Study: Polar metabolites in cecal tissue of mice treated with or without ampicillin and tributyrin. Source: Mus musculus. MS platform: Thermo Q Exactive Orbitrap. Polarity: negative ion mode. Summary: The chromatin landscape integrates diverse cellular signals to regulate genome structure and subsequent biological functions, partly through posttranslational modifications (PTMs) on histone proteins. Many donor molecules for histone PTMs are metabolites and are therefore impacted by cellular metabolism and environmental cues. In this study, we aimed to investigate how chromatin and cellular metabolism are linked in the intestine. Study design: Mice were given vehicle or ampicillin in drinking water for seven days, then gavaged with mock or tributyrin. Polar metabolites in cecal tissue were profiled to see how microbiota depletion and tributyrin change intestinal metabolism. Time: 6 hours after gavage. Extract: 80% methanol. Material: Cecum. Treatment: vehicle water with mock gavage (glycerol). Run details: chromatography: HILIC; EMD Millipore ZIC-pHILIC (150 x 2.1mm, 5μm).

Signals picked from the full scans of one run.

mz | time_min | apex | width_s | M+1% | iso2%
498.263 | 2.87 | 3.6e6 | 7 | 30 | -
597.305 | 2.87 | 2.6e6 | 7 | 28 | -
522.284 | 2.87 | 2.3e6 | 9 | 25 | -
595.290 | 2.87 | 2.3e6 | 7 | 24 | -
449.328 | 2.87 | 2.1e6 | 7 | 26 | -
797.558 | 2.87 | 1.9e6 | 7 | 60 | -
813.552 | 2.87 | 1.3e6 | 7 | 49 | -
538.315 | 2.87 | 1.3e6 | 9 | 24 | -
565.285 | 2.87 | 1.3e6 | 7 | 31 | -
621.305 | 2.87 | 1.2e6 | 7 | - | -
466.331 | 2.87 | 8.9e5 | 9 | 23 | -
494.325 | 2.87 | 8.4e5 | 11 | - | -
482.120 | 2.87 | 8.2e5 | 9 | - | -
589.304 | 2.87 | 8.0e5 | 9 | 53 | -
499.308 | 2.87 | 7.6e5 | 9 | - | -
450.263 | 2.87 | 7.2e5 | 7 | - | -
570.342 | 2.87 | 6.9e5 | 11 | 28 | -
512.299 | 2.87 | 6.9e5 | 7 | 15 | -
450.299 | 2.87 | 6.5e5 | 9 | - | -
466.294 | 2.87 | 6.2e5 | 7 | 23 | -
496.304 | 2.87 | 5.3e5 | 7 | - | -
506.325 | 2.87 | 5.0e5 | 9 | - | -
567.300 | 2.87 | 4.9e5 | 5 | - | -
149.001 | 2.89 | 5.7e5 | 9 | - | -
88.041 | 3.16 | 7.1e5 | 214 | - | -
75.009 | 3.29 | 1.4e7 | 43 | - | -
187.007 | 3.35 | 1.5e6 | 15 | 8 | 5
203.002 | 3.50 | 7.9e5 | 18 | 8 | 5
165.078 | 3.53 | 5.5e5 | 89 | - | -
818.556 | 3.59 | 8.4e5 | 111 | 48 | -
820.571 | 3.62 | 7.8e5 | 113 | - | -
98.949 | 3.83 | 5.0e5 | 11 | - | -
109.041 | 3.86 | 1.1e6 | 33 | 5 | -
82.041 | 3.86 | 9.2e5 | 107 | 3 | -
110.036 | 3.86 | 8.8e5 | 11 | - | -
65.014 | 3.86 | 8.2e5 | 7 | - | -
92.026 | 3.86 | 7.6e5 | 7 | - | -
65.998 | 3.86 | 5.2e5 | 24 | - | -
68.014 | 3.86 | 5.1e5 | 9 | - | -
112.986 | 3.95 | 2.3e6 | 13 | 2 | -
172.991 | 3.98 | 4.6e7 | 13 | 7 | 4
93.035 | 3.98 | 7.0e5 | 11 | 8 | -
569.006 | 3.99 | 9.3e5 | 18 | 19 | 91
321.044 | 4.04 | 8.8e5 | 22 | 19 | 5
107.045 | 4.10 | 7.1e5 | 11 | 2 | 5
91.030 | 4.10 | 5.8e5 | 20 | 5 | -
112.052 | 4.13 | 6.2e5 | 107 | - | -
257.082 | 4.16 | 5.0e5 | 35 | - | -
857.519 | 4.17 | 2.5e6 | 38 | 50 | -
337.039 | 4.20 | 3.5e6 | 36 | 16 | 4
855.503 | 4.20 | 4.9e5 | 36 | 53 | -
455.317 | 4.23 | 2.4e6 | 38 | 32 | -
859.533 | 4.23 | 1.2e6 | 38 | 43 | -
861.549 | 4.23 | 6.5e5 | 40 | 51 | -
188.039 | 4.26 | 1.4e6 | 13 | 9 | 4
114.936 | 4.29 | 1.4e6 | 15 | 2 | 45
182.046 | 4.29 | 1.3e6 | 13 | 8 | -
188.986 | 4.35 | 1.1e7 | 13 | 6 | 4
835.533 | 4.38 | 1.7e6 | 40 | - | -
833.519 | 4.38 | 1.6e6 | 38 | - | -
116.907 | 4.41 | 3.6e6 | 11 | 1 | 103
120.901 | 4.41 | 1.2e6 | 11 | - | -
160.897 | 4.41 | 8.6e5 | 11 | - | -
162.894 | 4.41 | 7.0e5 | 11 | - | -
239.997 | 4.41 | 6.1e5 | 13 | 10 | -
834.528 | 4.44 | 2.6e6 | 42 | - | -
836.541 | 4.47 | 9.9e5 | 42 | 42 | -
485.291 | 4.47 | 5.9e5 | 49 | - | -
83.025 | 4.53 | 3.3e6 | 85 | - | -
180.034 | 4.56 | 5.2e5 | 11 | - | -
173.987 | 4.62 | 1.2e6 | 9 | 5 | 4
207.012 | 4.65 | 3.3e6 | 13 | 11 | 4
106.041 | 4.68 | 1.4e7 | 7 | 5 | 1
107.036 | 4.68 | 2.1e6 | 7 | 4 | -
110.036 | 4.68 | 8.8e5 | 18 | 4 | -
145.052 | 4.68 | 7.3e5 | 7 | 7 | -
132.057 | 4.68 | 6.9e5 | 18 | 6 | -
92.026 | 4.68 | 6.2e5 | 25 | - | -
121.052 | 4.68 | 4.9e5 | 7 | - | -
61.988 | 4.71 | 1.0e6 | 138 | - | -
584.357 | 4.72 | 8.0e6 | 13 | 32 | 7
129.056 | 4.74 | 7.0e5 | 16 | 6 | -
199.007 | 4.74 | 5.1e5 | 9 | 8 | -
568.362 | 4.75 | 1.6e7 | 11 | 30 | 6
582.342 | 4.75 | 1.6e6 | 11 | 37 | -
482.120 | 4.75 | 5.5e5 | 20 | - | -
115.076 | 4.77 | 3.6e6 | 9 | 7 | -
174.023 | 4.77 | 2.1e6 | 9 | 6 | -
137.024 | 4.77 | 1.7e6 | 7 | 7 | -
315.127 | 4.77 | 6.5e5 | 11 | 42 | -
556.326 | 4.78 | 1.2e7 | 11 | 30 | 5
564.331 | 4.78 | 4.3e6 | 9 | 31 | -
566.347 | 4.78 | 3.3e6 | 11 | 31 | -
483.116 | 4.78 | 2.0e6 | 20 | 21 | 5
498.290 | 4.78 | 1.8e6 | 12 | 30 | -
580.326 | 4.78 | 1.8e6 | 11 | 30 | -
485.327 | 4.78 | 1.1e6 | 14 | 36 | -
554.346 | 4.78 | 8.8e5 | 11 | 29 | -
588.331 | 4.78 | 8.6e5 | 11 | 37 | -
508.341 | 4.78 | 6.6e5 | 11 | 31 | -
494.325 | 4.78 | 6.3e5 | 11 | - | -
487.343 | 4.78 | 6.3e5 | 16 | 35 | -
531.300 | 4.78 | 5.7e5 | 12 | 35 | -
204.981 | 4.80 | 7.0e6 | 7 | 6 | 4
121.041 | 4.80 | 2.2e6 | 7 | 5 | -
183.066 | 4.80 | 2.1e6 | 9 | 9 | -
237.124 | 4.80 | 1.5e6 | 9 | 13 | -
145.087 | 4.80 | 1.1e6 | 7 | - | -
242.176 | 4.80 | 1.1e6 | 7 | 10 | -
389.270 | 4.80 | 7.8e5 | 20 | 26 | -
171.012 | 4.80 | 6.5e5 | 7 | - | -
540.331 | 4.81 | 3.6e7 | 9 | 29 | 5
451.270 | 4.81 | 1.3e7 | 9 | - | -
471.312 | 4.81 | 6.8e6 | 12 | 32 | -
524.278 | 4.81 | 5.5e6 | 9 | 29 | -
487.307 | 4.81 | 3.6e6 | 9 | 31 | -
462.299 | 4.81 | 2.9e6 | 9 | 29 | -
457.333 | 4.81 | 2.9e6 | 11 | 31 | 5
501.322 | 4.81 | 1.5e6 | 12 | 34 | -
563.268 | 4.81 | 1.4e6 | 7 | 28 | -
528.310 | 4.81 | 1.4e6 | 9 | 38 | 8
526.294 | 4.81 | 1.0e6 | 9 | 36 | -
512.269 | 4.81 | 9.2e5 | 9 | 23 | -
447.312 | 4.81 | 9.1e5 | 9 | 24 | -
565.284 | 4.81 | 7.7e5 | 11 | 33 | -
460.284 | 4.81 | 7.1e5 | 9 | 40 | -
538.315 | 4.81 | 5.6e5 | 11 | 24 | -
479.149 | 4.81 | 5.3e5 | 9 | - | -
391.285 | 4.83 | 4.4e7 | 9 | 26 | 4
149.061 | 4.83 | 1.9e7 | 7 | 11 | -
437.291 | 4.83 | 4.2e6 | 9 | - | -
129.019 | 4.83 | 3.0e6 | 9 | 5 | -
248.080 | 4.83 | 2.9e6 | 9 | 29 | -
405.265 | 4.83 | 2.4e6 | 11 | 26 | -
219.015 | 4.83 | 1.9e6 | 7 | - | -
160.040 | 4.83 | 1.8e6 | 7 | - | -
205.035 | 4.83 | 1.1e6 | 7 | - | -
103.022 | 4.83 | 1.1e6 | 7 | - | -
281.130 | 4.83 | 9.8e5 | 7 | 31 | -
311.223 | 4.83 | 8.3e5 | 7 | 15 | -
111.009 | 4.83 | 7.4e5 | 7 | - | -
99.009 | 4.83 | 7.0e5 | 9 | - | -
131.071 | 4.83 | 6.9e5 | 16 | - | -
282.139 | 4.83 | 6.3e5 | 7 | 33 | -
173.009 | 4.83 | 5.7e5 | 7 | - | -
409.060 | 4.83 | 5.3e5 | 7 | - | -
783.578 | 4.83 | 1.8e7 | 7 | 51 | 15
500.278 | 4.83 | 1.8e7 | 9 | 28 | 3
480.310 | 4.83 | 1.1e7 | 11 | 28 | 5
452.278 | 4.83 | 9.8e6 | 9 | - | -
478.294 | 4.83 | 9.4e6 | 7 | 25 | -
514.284 | 4.83 | 7.6e6 | 9 | 32 | 3
464.315 | 4.83 | 3.8e6 | 11 | 29 | -
476.278 | 4.83 | 3.4e6 | 7 | 26 | -
438.294 | 4.83 | 3.2e6 | 9 | 31 | -
498.263 | 4.83 | 2.5e6 | 9 | 27 | -
797.558 | 4.83 | 2.3e6 | 7 | 53 | 24
449.328 | 4.83 | 2.0e6 | 9 | 30 | -
473.328 | 4.83 | 1.1e6 | 11 | 33 | -
565.302 | 4.83 | 1.0e6 | 7 | 39 | -
450.263 | 4.83 | 6.9e5 | 7 | - | -
503.339 | 4.83 | 6.7e5 | 11 | 38 | -
502.294 | 4.83 | 6.7e5 | 9 | - | -
781.563 | 4.83 | 6.4e5 | 9 | 54 | -
844.571 | 4.83 | 6.3e5 | 7 | 36 | -
872.602 | 4.83 | 6.1e5 | 7 | 44 | -
466.294 | 4.83 | 5.1e5 | 9 | 29 | -
497.167 | 4.83 | 5.1e5 | 11 | 31 | -
788.545 | 4.86 | 2.1e6 | 36 | 43 | 12
810.530 | 4.86 | 1.8e6 | 51 | 46 | -
786.530 | 4.86 | 1.4e6 | 38 | 44 | -
619.289 | 4.86 | 1.4e6 | 9 | 31 | -
466.331 | 4.86 | 6.1e5 | 11 | 27 | -
597.305 | 4.86 | 5.0e5 | 9 | 31 | -
101.061 | 4.89 | 4.0e7 | 14 | 6 | -
60.009 | 4.89 | 1.7e6 | 60 | - | -
125.036 | 4.92 | 1.5e6 | 14 | 5 | -
89.025 | 4.95 | 6.0e5 | 113 | - | -
151.051 | 4.95 | 5.6e5 | 11 | 9 | -
163.025 | 4.95 | 5.6e5 | 13 | 5 | -
469.296 | 5.29 | 7.8e5 | 22 | 32 | -
107.036 | 5.35 | 1.5e6 | 7 | 5 | -
82.041 | 5.35 | 6.5e5 | 18 | - | -
132.057 | 5.35 | 6.4e5 | 7 | 9 | -
145.052 | 5.35 | 5.9e5 | 7 | - | -
92.026 | 5.35 | 5.8e5 | 7 | - | -
91.030 | 5.35 | 5.5e5 | 9 | 7 | 3
458.003 | 5.41 | 1.6e6 | 33 | 15 | -
793.019 | 5.41 | 1.4e6 | 16 | 23 | 73
395.007 | 5.44 | 4.3e6 | 24 | 14 | 90
399.001 | 5.44 | 1.2e6 | 24 | 17 | 10
441.013 | 5.44 | 8.8e6 | 22 | 15 | 97
445.007 | 5.44 | 2.9e6 | 22 | 15 | 10
593.335 | 5.44 | 1.9e6 | 51 | 39 | 9
791.022 | 5.44 | 6.6e5 | 16 | 28 | -
460.000 | 5.47 | 1.5e6 | 33 | - | -
599.320 | 5.50 | 3.1e6 | 25 | 29 | 6
803.296 | 5.50 | 1.6e6 | 22 | 40 | 96
619.289 | 5.50 | 1.1e6 | 24 | 32 | -
807.291 | 5.50 | 5.5e5 | 22 | 44 | 15
